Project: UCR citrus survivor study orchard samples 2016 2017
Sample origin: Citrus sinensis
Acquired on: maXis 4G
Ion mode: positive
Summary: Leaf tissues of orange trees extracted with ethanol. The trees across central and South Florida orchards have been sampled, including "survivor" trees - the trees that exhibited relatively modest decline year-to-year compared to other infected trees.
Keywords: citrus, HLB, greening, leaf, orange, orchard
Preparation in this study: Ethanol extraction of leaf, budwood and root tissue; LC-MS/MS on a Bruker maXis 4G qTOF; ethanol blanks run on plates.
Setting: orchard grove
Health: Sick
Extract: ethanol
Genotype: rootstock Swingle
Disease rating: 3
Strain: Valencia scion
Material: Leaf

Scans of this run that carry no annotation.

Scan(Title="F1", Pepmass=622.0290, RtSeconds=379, peak_mz=[204.9729, 238.9818, 243.9426, 261.9420, 349.9703, 352.9460, 362.9499, 365.1373, 367.0920, 391.9028, 475.9878, 478.1799, 491.6703, 540.0067, 540.0631, 541.0013, 619.1857, 622.0292], intensity=[66, 66, 54, 54, 62, 66, 50, 121, 54, 48, 70, 54, 62, 103, 52, 72, 70, 999])

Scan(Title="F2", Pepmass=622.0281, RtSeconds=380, peak_mz=[99.0454, 133.9741, 246.9195, 289.9579, 290.9160, 291.9906, 323.1432, 354.0810, 363.2961, 373.0411, 373.9454, 409.8777, 426.7133, 540.0009, 543.0823, 558.0253, 582.1238, 622.0340], intensity=[60, 60, 60, 55, 55, 51, 53, 57, 53, 70, 53, 55, 60, 119, 53, 60, 53, 999])

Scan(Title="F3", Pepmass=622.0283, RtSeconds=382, peak_mz=[212.9173, 243.0509, 248.9864, 285.9465, 290.8973, 365.1385, 406.1455, 439.2917, 461.1617, 512.7577, 526.8578, 537.0091, 540.0007, 557.9936, 601.9280, 602.5654, 604.8908, 622.0291], intensity=[161, 95, 85, 82, 76, 73, 70, 70, 82, 76, 92, 76, 149, 107, 82, 101, 73, 999])

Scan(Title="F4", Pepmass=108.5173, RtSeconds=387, peak_mz=[87.0050, 96.0110, 97.5148, 98.5126], intensity=[282, 177, 171, 999])

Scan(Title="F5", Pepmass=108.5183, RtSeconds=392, peak_mz=[85.0071, 85.0977, 86.0064, 87.0045, 88.9518, 95.0132, 96.0094, 97.0111, 98.0137, 104.0163, 104.0379, 105.0163, 105.0391], intensity=[62, 36, 157, 969, 56, 95, 999, 92, 98, 101, 89, 181, 86])

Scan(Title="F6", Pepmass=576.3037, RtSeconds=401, peak_mz=[129.0560, 151.0754, 169.0877, 187.0969, 213.1044, 227.1267, 235.1337, 301.1781, 308.0576, 373.1794, 477.7910, 516.8989, 530.9053, 559.2760, 559.3574, 560.2776, 561.2922, 576.3013], intensity=[126, 112, 486, 364, 112, 252, 103, 171, 122, 185, 130, 126, 122, 999, 130, 198, 171, 999])

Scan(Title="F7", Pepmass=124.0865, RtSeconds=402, peak_mz=[84.9580, 105.9383, 124.0874], intensity=[161, 43, 999])

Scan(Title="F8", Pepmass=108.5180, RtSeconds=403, peak_mz=[87.0078, 96.0113, 98.5142, 105.0154, 106.7910, 108.5212], intensity=[159, 171, 999, 121, 54, 113])

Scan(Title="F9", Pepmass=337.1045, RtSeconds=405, peak_mz=[97.1000, 134.9993, 173.0961, 201.0315, 217.0601, 241.9131, 277.0010, 282.9360, 283.0118, 289.9332, 290.0914, 294.9739, 298.0886, 320.2840, 332.8747, 333.8500, 335.1779], intensity=[852, 794, 617, 558, 588, 794, 500, 441, 382, 529, 647, 500, 647, 441, 588, 558, 999])

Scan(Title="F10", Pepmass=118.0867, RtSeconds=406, peak_mz=[117.9591, 118.0852], intensity=[122, 999])

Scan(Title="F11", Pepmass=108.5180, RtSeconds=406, peak_mz=[87.0033, 87.0271, 96.0105], intensity=[264, 558, 999])

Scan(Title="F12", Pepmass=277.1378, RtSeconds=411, peak_mz=[80.9447, 131.0002, 156.0359, 167.0260, 174.1048, 185.0434, 191.1496, 195.0590, 213.9265, 214.9935, 227.0225, 234.8782, 237.1504, 237.9065, 243.0095, 248.9659, 270.0636, 277.1393], intensity=[49, 68, 144, 42, 54, 45, 47, 49, 42, 43, 111, 45, 49, 40, 43, 55, 42, 999])

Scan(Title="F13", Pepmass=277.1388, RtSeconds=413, peak_mz=[81.0353, 82.9840, 95.0865, 120.0550, 121.0645, 131.0062, 147.0332, 148.0261, 156.0386, 158.9281, 165.0410, 177.1289, 185.0412, 239.2501, 244.0748, 244.9880, 253.0688, 277.1386], intensity=[72, 95, 125, 83, 89, 67, 111, 67, 75, 64, 103, 72, 81, 83, 89, 61, 89, 999])

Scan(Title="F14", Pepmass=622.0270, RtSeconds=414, peak_mz=[172.0384, 231.0238, 232.9192, 245.9313, 247.9340, 249.0129, 285.9576, 288.9176, 351.9630, 371.9751, 398.9158, 446.9975, 463.0992, 486.2719, 559.6288, 600.0798, 619.0633, 622.0278], intensity=[127, 94, 102, 80, 149, 102, 98, 91, 94, 94, 98, 84, 87, 94, 87, 84, 98, 999])

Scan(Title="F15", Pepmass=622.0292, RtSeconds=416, peak_mz=[252.9259, 278.1935, 278.8821, 289.9489, 309.9443, 313.2126, 351.2199, 375.9327, 385.8955, 393.9692, 409.8518, 479.9896, 540.0093, 570.8947, 579.0132, 583.0157, 597.4711, 622.0275], intensity=[55, 44, 39, 46, 41, 50, 55, 41, 37, 41, 44, 48, 103, 41, 44, 55, 50, 999])

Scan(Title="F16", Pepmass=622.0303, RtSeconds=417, peak_mz=[168.0043, 245.9368, 246.9875, 247.9321, 265.9294, 267.9494, 285.9504, 317.1263, 337.1046, 349.9837, 389.1159, 490.3490, 513.1649, 519.7885, 535.2017, 540.0008, 565.3304, 622.0308], intensity=[71, 74, 78, 168, 71, 99, 71, 68, 90, 90, 93, 71, 78, 99, 74, 102, 84, 999])

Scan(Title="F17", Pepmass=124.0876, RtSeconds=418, peak_mz=[90.9491, 124.0881], intensity=[73, 999])

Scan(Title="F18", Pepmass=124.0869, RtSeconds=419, peak_mz=[123.0504, 123.0928, 123.9441, 124.0417, 124.0883], intensity=[87, 333, 97, 319, 999])

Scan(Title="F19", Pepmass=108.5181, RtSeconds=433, peak_mz=[86.0080, 87.0040, 96.0079, 98.0125, 106.0164], intensity=[353, 999, 376, 235, 458])

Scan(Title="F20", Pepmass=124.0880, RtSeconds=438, peak_mz=[105.9379, 113.9645, 124.0888], intensity=[132, 96, 999])

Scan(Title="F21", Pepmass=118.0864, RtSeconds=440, peak_mz=[90.9026, 118.0867], intensity=[86, 999])

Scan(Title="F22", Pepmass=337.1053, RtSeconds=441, peak_mz=[134.9056, 185.0817, 200.9494, 288.9081, 296.2083, 303.0374, 335.1995, 337.1028], intensity=[51, 28, 51, 68, 33, 61, 63, 999])

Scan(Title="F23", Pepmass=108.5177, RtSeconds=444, peak_mz=[77.0027, 78.0008, 87.0040, 96.0110], intensity=[299, 310, 999, 781])

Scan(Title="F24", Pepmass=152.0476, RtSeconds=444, peak_mz=[79.0202, 129.0063, 131.9702, 146.0316, 152.0457], intensity=[89, 116, 54, 138, 999])

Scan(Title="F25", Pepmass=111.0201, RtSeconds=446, peak_mz=[87.0071, 90.0082, 96.0033, 96.1265, 97.0095, 98.9992, 99.0137, 104.9735, 105.0149, 106.0151, 108.0165], intensity=[644, 289, 999, 178, 810, 455, 311, 355, 444, 611, 244])

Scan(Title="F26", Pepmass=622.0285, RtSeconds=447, peak_mz=[192.0647, 206.9710, 231.0238, 264.9623, 292.9279, 338.1219, 350.8971, 365.1649, 372.9524, 402.9086, 414.9467, 475.9996, 477.9873, 480.8647, 531.0963, 540.0222, 595.9041, 622.0208], intensity=[93, 80, 100, 83, 124, 97, 114, 97, 90, 97, 159, 135, 131, 80, 80, 90, 111, 999])

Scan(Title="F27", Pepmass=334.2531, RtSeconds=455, peak_mz=[127.1476, 142.9960, 149.0573, 150.0704, 156.1406, 165.8966, 170.1522, 183.0801, 186.9902, 226.9953, 230.8391, 259.0798, 264.8882, 266.9095, 280.2659, 298.2641, 314.9532, 332.0962], intensity=[195, 142, 999, 195, 112, 118, 142, 136, 124, 242, 112, 177, 160, 189, 414, 148, 142, 142])

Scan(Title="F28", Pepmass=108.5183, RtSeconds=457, peak_mz=[87.0056, 96.0099, 105.0172], intensity=[999, 593, 270])

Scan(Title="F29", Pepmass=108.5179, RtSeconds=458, peak_mz=[77.8795, 87.0035, 96.0095, 98.0134], intensity=[299, 999, 204, 80])

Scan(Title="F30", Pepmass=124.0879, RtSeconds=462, peak_mz=[91.0280, 124.0866], intensity=[142, 999])
